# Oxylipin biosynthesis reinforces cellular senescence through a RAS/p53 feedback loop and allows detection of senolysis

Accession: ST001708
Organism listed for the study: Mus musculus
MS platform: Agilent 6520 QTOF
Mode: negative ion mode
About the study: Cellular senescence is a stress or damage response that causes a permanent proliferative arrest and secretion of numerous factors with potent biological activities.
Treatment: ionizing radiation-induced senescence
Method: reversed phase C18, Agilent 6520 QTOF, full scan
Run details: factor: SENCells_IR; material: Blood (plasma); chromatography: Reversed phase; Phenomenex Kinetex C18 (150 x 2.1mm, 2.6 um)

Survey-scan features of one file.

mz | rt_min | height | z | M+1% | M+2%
569.492 | 32.93 | 1.0e3 | - | - | -
371.218 | 32.93 | 8.2e2 | - | - | -
381.360 | 32.95 | 1.4e3 | - | - | -
661.599 | 32.95 | 9.6e2 | - | - | -
861.765 | 32.95 | 7.7e2 | - | - | -
143.105 | 32.96 | 1.2e3 | - | - | -
633.606 | 32.96 | 9.9e2 | - | - | -
165.125 | 32.96 | 8.5e2 | - | - | -
905.645 | 32.98 | 1.2e3 | - | - | -
187.096 | 32.98 | 1.2e3 | - | - | -
593.503 | 32.98 | 9.6e2 | - | - | -
93.033 | 33.00 | 9.1e2 | - | - | -
321.183 | 33.00 | 8.5e2 | - | - | -
304.235 | 33.01 | 1.8e3 | - | - | -
1122.015 | 33.01 | 9.1e2 | - | - | -
534.490 | 33.01 | 8.6e2 | - | - | -
677.600 | 33.01 | 8.0e2 | - | - | -
568.492 | 33.03 | 2.3e3 | - | - | -
200.120 | 33.03 | 2.0e3 | - | - | -
826.613 | 33.03 | 1.6e3 | - | - | -
325.233 | 33.03 | 1.5e3 | - | - | -
816.563 | 33.03 | 1.1e3 | - | - | -
793.567 | 33.03 | 9.8e2 | - | - | -
357.219 | 33.03 | 8.2e2 | - | - | -
809.658 | 33.03 | 7.6e2 | - | - | -
221.154 | 33.05 | 1.8e3 | - | - | -
153.092 | 33.05 | 1.7e3 | - | - | -
709.943 | 33.05 | 1.2e3 | - | - | -
123.046 | 33.05 | 7.6e2 | - | - | -
155.103 | 33.06 | 1.9e3 | - | - | -
157.086 | 33.06 | 1.8e3 | - | - | -
241.149 | 33.06 | 1.1e3 | - | - | -
167.140 | 33.06 | 1.0e3 | - | - | -
151.074 | 33.06 | 9.7e2 | - | - | -
193.119 | 33.06 | 8.6e2 | - | - | -
761.569 | 33.08 | 2.0e3 | - | - | -
825.623 | 33.08 | 1.7e3 | - | - | -
789.544 | 33.08 | 1.4e3 | - | - | -
695.423 | 33.08 | 8.6e2 | - | - | -
574.478 | 33.08 | 8.3e2 | - | - | -
702.519 | 33.10 | 1.5e3 | - | - | -
129.088 | 33.10 | 1.3e3 | - | - | -
153.055 | 33.10 | 1.0e3 | - | - | -
341.233 | 33.10 | 9.2e2 | - | - | -
139.108 | 33.11 | 1.4e3 | - | - | -
779.571 | 33.11 | 9.9e2 | - | - | -
830.568 | 33.13 | 2.1e3 | - | - | -
229.171 | 33.13 | 1.5e3 | - | - | -
623.468 | 33.13 | 1.2e3 | - | - | -
321.175 | 33.13 | 1.1e3 | - | - | -
331.144 | 33.13 | 9.5e2 | - | - | -
753.543 | 33.13 | 9.3e2 | - | - | -
594.508 | 33.13 | 9.1e2 | - | - | -
141.088 | 33.15 | 2.2e3 | - | - | -
284.932 | 33.15 | 2.1e3 | - | - | -
169.085 | 33.16 | 2.0e3 | - | - | -
715.516 | 33.16 | 1.0e3 | - | - | -
815.557 | 33.18 | 1.2e3 | - | - | -
125.093 | 33.20 | 9.2e2 | - | - | -
730.544 | 33.21 | 2.0e3 | - | - | -
507.468 | 33.21 | 1.1e3 | - | - | -
187.061 | 33.21 | 9.3e2 | - | - | -
436.282 | 33.21 | 8.5e2 | - | - | -
151.111 | 33.21 | 7.9e2 | - | - | -
179.106 | 33.21 | 7.8e2 | - | - | -
886.526 | 33.23 | 1.0e3 | - | - | -
832.546 | 33.23 | 9.2e2 | - | - | -
776.554 | 33.25 | 2.1e3 | 1 | 46 | -
794.571 | 33.27 | 1.0e3 | 1 | 64 | -
171.066 | 33.27 | 8.8e2 | - | - | -
152.986 | 33.28 | 9.5e2 | - | - | -
787.585 | 33.28 | 8.7e2 | - | - | -
648.483 | 33.28 | 8.3e2 | - | - | -
288.994 | 33.28 | 8.0e2 | - | - | -
804.541 | 33.30 | 2.1e3 | - | - | -
89.026 | 33.30 | 1.2e3 | - | - | -
843.579 | 33.30 | 8.2e2 | - | - | -
181.123 | 33.32 | 1.0e3 | - | - | -
167.105 | 33.32 | 9.6e2 | - | - | -
171.103 | 33.33 | 1.1e3 | - | - | -
315.145 | 33.33 | 9.0e2 | - | - | -
378.920 | 33.35 | 1.1e3 | - | - | -
153.089 | 33.37 | 1.1e3 | - | - | -
213.149 | 33.38 | 1.7e3 | - | - | -
864.568 | 33.38 | 1.4e3 | - | - | -
857.597 | 33.38 | 1.1e3 | - | - | -
816.573 | 33.38 | 9.4e2 | - | - | -
117.019 | 33.38 | 9.2e2 | - | - | -
840.577 | 33.38 | 8.2e2 | - | - | -
143.034 | 33.42 | 7.8e2 | - | - | -
789.544 | 33.43 | 9.3e2 | - | - | -
865.585 | 33.43 | 8.0e2 | - | - | -
768.864 | 33.50 | 1.1e3 | - | - | -
339.323 | 33.52 | 1.2e3 | - | - | -
341.964 | 33.53 | 8.4e2 | - | - | -
864.571 | 33.55 | 1.0e3 | - | - | -
146.986 | 33.57 | 8.1e2 | - | - | -
216.933 | 33.59 | 1.6e3 | - | - | -
498.913 | 33.59 | 8.4e2 | - | - | -
285.031 | 33.64 | 1.2e3 | - | - | -
709.943 | 33.69 | 7.9e2 | - | - | -
150.999 | 33.74 | 8.8e2 | - | - | -
101.002 | 33.80 | 1.7e3 | - | - | -
768.862 | 33.84 | 9.5e2 | - | - | -
268.956 | 33.91 | 1.1e3 | - | - | -
218.932 | 33.94 | 1.4e3 | - | - | -
249.963 | 34.04 | 1.4e3 | - | - | -
574.966 | 34.09 | 9.6e2 | - | - | -
134.866 | 34.09 | 8.9e2 | - | - | -
693.971 | 34.12 | 8.0e2 | - | - | -
378.918 | 34.14 | 8.2e2 | - | - | -
556.001 | 34.16 | 9.9e2 | - | - | -
520.910 | 34.19 | 1.7e3 | - | - | -
492.965 | 34.21 | 1.4e3 | - | - | -
127.001 | 34.21 | 1.1e3 | - | - | -
268.953 | 34.21 | 8.8e2 | - | - | -
180.974 | 34.23 | 1.3e3 | - | - | -
841.965 | 34.23 | 8.6e2 | - | - | -
416.979 | 34.24 | 9.8e2 | - | - | -
116.972 | 34.28 | 1.7e3 | - | - | -
216.935 | 34.29 | 1.3e3 | - | - | -
574.967 | 34.29 | 1.3e3 | - | - | -
220.995 | 34.29 | 1.2e3 | - | - | -
768.870 | 34.29 | 1.0e3 | - | - | -
1055.941 | 34.31 | 1.2e3 | - | - | -
299.004 | 34.44 | 1.3e3 | - | - | -
172.941 | 34.56 | 1.1e3 | - | - | -
768.862 | 34.66 | 8.7e2 | - | - | -
520.913 | 34.70 | 1.1e3 | - | - | -
1112.991 | 34.71 | 7.8e2 | - | - | -
117.055 | 34.90 | 1.5e3 | - | - | -
768.857 | 34.97 | 8.0e2 | - | - | -
556.002 | 35.02 | 1.1e3 | - | - | -
768.865 | 35.20 | 9.6e2 | - | - | -
249.962 | 35.49 | 9.6e2 | - | - | -
965.998 | 35.50 | 1.1e3 | - | - | -
520.908 | 35.56 | 9.0e2 | - | - | -
299.005 | 35.56 | 8.6e2 | - | - | -
1036.993 | 35.61 | 8.2e2 | - | - | -
238.950 | 35.74 | 7.9e2 | - | - | -
